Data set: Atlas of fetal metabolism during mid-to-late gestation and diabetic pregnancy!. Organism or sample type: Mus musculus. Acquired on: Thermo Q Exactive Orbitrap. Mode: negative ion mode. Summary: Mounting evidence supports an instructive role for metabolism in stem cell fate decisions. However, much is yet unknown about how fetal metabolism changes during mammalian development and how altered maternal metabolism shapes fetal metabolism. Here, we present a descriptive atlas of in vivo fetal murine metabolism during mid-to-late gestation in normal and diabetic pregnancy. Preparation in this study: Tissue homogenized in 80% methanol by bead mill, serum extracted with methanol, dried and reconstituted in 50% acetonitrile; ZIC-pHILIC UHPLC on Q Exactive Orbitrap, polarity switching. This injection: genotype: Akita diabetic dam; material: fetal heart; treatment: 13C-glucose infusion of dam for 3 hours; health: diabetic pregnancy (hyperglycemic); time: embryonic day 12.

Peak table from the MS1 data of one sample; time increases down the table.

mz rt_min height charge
178.902 9.83 3.2e4 -
134.036 9.83 3.1e4 -
182.020 9.83 2.6e4 -
178.045 9.83 2.4e4 -
330.023 9.83 1.9e4 -
310.988 9.83 1.8e4 -
164.985 9.83 1.6e4 -
565.916 9.83 1.5e4 -
363.019 9.89 2.0e5 -
360.009 9.89 1.3e5 -
742.067 9.89 1.3e5 1
525.071 9.89 1.2e5 -
467.043 9.89 1.2e5 -
454.976 9.89 9.2e4 -
522.061 9.89 7.5e4 -
521.057 9.89 7.1e4 -
435.065 9.89 5.5e4 -
184.967 9.89 5.0e4 -
766.017 9.89 4.7e4 -
222.007 9.89 3.9e4 -
393.007 9.89 3.4e4 -
162.968 9.89 3.0e4 -
259.036 9.89 2.8e4 -
422.986 9.89 2.8e4 -
496.931 9.89 2.5e4 -
460.996 9.89 2.5e4 -
787.997 9.89 2.1e4 -
309.506 9.89 1.7e4 -
230.996 9.89 1.5e4 -
114.018 9.89 1.3e4 -
206.020 9.89 1.3e4 -
519.051 9.95 2.3e5 1
378.981 9.95 1.6e5 1
416.965 9.95 1.2e5 -
160.961 9.95 1.0e5 -
313.034 9.95 8.9e4 1
476.958 9.95 7.1e4 -
232.979 9.95 6.5e4 -
336.999 9.95 6.0e4 -
281.004 9.95 5.6e4 -
220.982 9.95 4.9e4 -
155.009 9.95 4.2e4 -
498.939 9.95 3.5e4 -
215.055 9.95 3.4e4 -
470.109 9.95 3.4e4 -
385.001 9.95 3.2e4 -
236.948 9.95 3.1e4 -
362.015 9.95 3.0e4 -
400.962 9.95 2.8e4 -
212.954 9.95 2.7e4 -
541.033 9.95 2.7e4 -
501.088 9.95 2.3e4 -
262.963 9.95 2.3e4 -
200.002 9.95 2.0e4 -
138.979 9.95 1.8e4 -
210.004 9.95 1.4e4 -
260.125 9.95 1.2e4 -
184.985 10.00 2.4e5 1
563.112 10.00 8.4e4 -
349.054 10.00 7.7e4 -
201.135 10.00 7.6e4 -
187.995 10.00 6.7e4 -
274.141 10.00 6.6e4 -
225.015 10.00 6.4e4 -
339.036 10.00 4.1e4 -
461.027 10.00 3.7e4 -
302.147 10.00 3.0e4 -
151.037 10.00 2.9e4 -
181.025 10.00 2.5e4 -
381.991 10.00 2.4e4 -
208.024 10.00 2.2e4 -
282.962 10.00 2.0e4 -
397.055 10.00 1.8e4 -
223.024 10.00 1.8e4 -
274.872 10.00 1.4e4 -
285.073 10.06 1.1e5 -
182.956 10.06 7.5e4 -
154.974 10.06 7.0e4 -
136.014 10.06 4.4e4 -
326.980 10.06 4.2e4 -
281.070 10.06 2.8e4 -
111.019 10.06 2.6e4 -
165.029 10.06 2.6e4 -
224.019 10.06 2.0e4 -
182.976 10.06 1.9e4 -
149.008 10.12 1.1e5 -
118.997 10.12 7.8e4 -
116.927 10.12 7.3e4 -
238.910 10.12 5.9e4 -
402.010 10.12 4.0e4 -
260.892 10.12 3.4e4 -
312.891 10.12 2.2e4 -
263.041 10.12 2.2e4 -
167.943 10.12 1.7e4 -
179.009 10.12 1.6e4 -
118.050 10.12 1.4e4 -
356.898 10.12 1.3e4 -
245.066 10.12 1.2e4 -
271.057 10.17 1.7e5 -
118.950 10.17 1.6e5 -
158.943 10.17 1.2e5 -
182.009 10.17 1.1e5 -
387.044 10.17 1.0e5 -
136.961 10.17 1.0e5 -
252.924 10.17 1.0e5 -
172.957 10.17 9.4e4 -
152.926 10.17 8.9e4 -
192.919 10.17 7.2e4 -
224.915 10.17 5.8e4 -
286.013 10.17 5.0e4 -
196.928 10.17 4.6e4 -
211.996 10.17 4.3e4 -
188.938 10.17 4.0e4 -
234.913 10.17 3.7e4 -
220.899 10.17 3.4e4 -
217.071 10.17 3.3e4 -
254.875 10.17 3.3e4 -
288.083 10.17 3.2e4 -
330.901 10.17 3.2e4 -
222.914 10.17 3.0e4 -
174.917 10.17 2.7e4 -
428.015 10.17 2.3e4 -
176.941 10.17 2.2e4 -
134.924 10.17 2.2e4 -
96.979 10.17 2.1e4 -
236.921 10.17 2.1e4 -
294.905 10.17 2.1e4 -
144.029 10.17 2.0e4 -
222.999 10.17 1.9e4 -
264.908 10.17 1.8e4 -
247.082 10.17 1.7e4 -
278.920 10.17 1.7e4 -
180.004 10.17 1.4e4 -
330.039 10.17 1.3e4 -
405.127 10.17 1.2e4 -
338.066 10.24 1.7e5 -
168.980 10.24 6.2e4 -
184.967 10.24 6.1e4 -
307.151 10.24 5.5e4 -
136.948 10.24 3.0e4 -
258.891 10.24 2.6e4 -
214.939 10.24 1.9e4 -
184.060 10.24 1.8e4 -
258.921 10.24 1.8e4 -
240.889 10.24 1.8e4 -
204.912 10.24 1.8e4 -
665.154 10.24 1.7e4 -
206.949 10.24 1.6e4 -
200.942 10.24 1.5e4 -
154.946 10.24 1.1e4 -
535.083 10.29 1.0e5 2
182.956 10.29 8.1e4 -
182.955 10.29 7.4e4 -
313.004 10.29 4.0e4 -
340.930 10.29 3.5e4 -
374.951 10.29 2.2e4 -
139.039 10.29 2.1e4 -
154.013 10.29 2.1e4 -
140.070 10.29 1.8e4 -
206.031 10.29 1.6e4 -
390.981 10.29 1.6e4 -
250.022 10.29 1.5e4 -
356.387 10.29 1.5e4 -
199.097 10.29 9.8e3 -
156.004 10.35 1.6e5 -
236.023 10.35 1.4e5 -
165.039 10.35 1.3e5 -
262.953 10.35 1.2e5 -
671.077 10.35 3.2e4 -
769.050 10.35 2.7e4 -
254.981 10.35 1.7e4 -
775.064 10.35 1.6e4 -
213.015 10.35 1.4e4 -
143.011 10.35 1.4e4 -
74.023 10.35 1.0e4 -
169.134 10.35 9.7e3 -
731.101 10.41 2.8e5 1
306.066 10.41 1.4e5 2
588.074 10.41 1.4e5 1
649.094 10.41 1.2e5 1
655.108 10.41 1.2e5 1
753.083 10.41 6.5e4 -
822.232 10.41 6.2e4 1
201.040 10.41 5.9e4 -
88.977 10.41 5.3e4 -
630.118 10.41 5.2e4 -
747.069 10.41 5.1e4 -
112.014 10.41 4.5e4 -
682.112 10.41 4.4e4 -
70.348 10.41 3.9e4 -
641.109 10.41 3.1e4 -
807.097 10.41 2.9e4 -
198.015 10.41 2.3e4 -
569.551 10.41 2.2e4 -
318.094 10.41 2.2e4 -
751.076 10.41 1.9e4 -
728.093 10.41 1.7e4 -
142.980 10.41 1.7e4 -
920.205 10.41 1.6e4 -
122.023 10.41 1.3e4 -
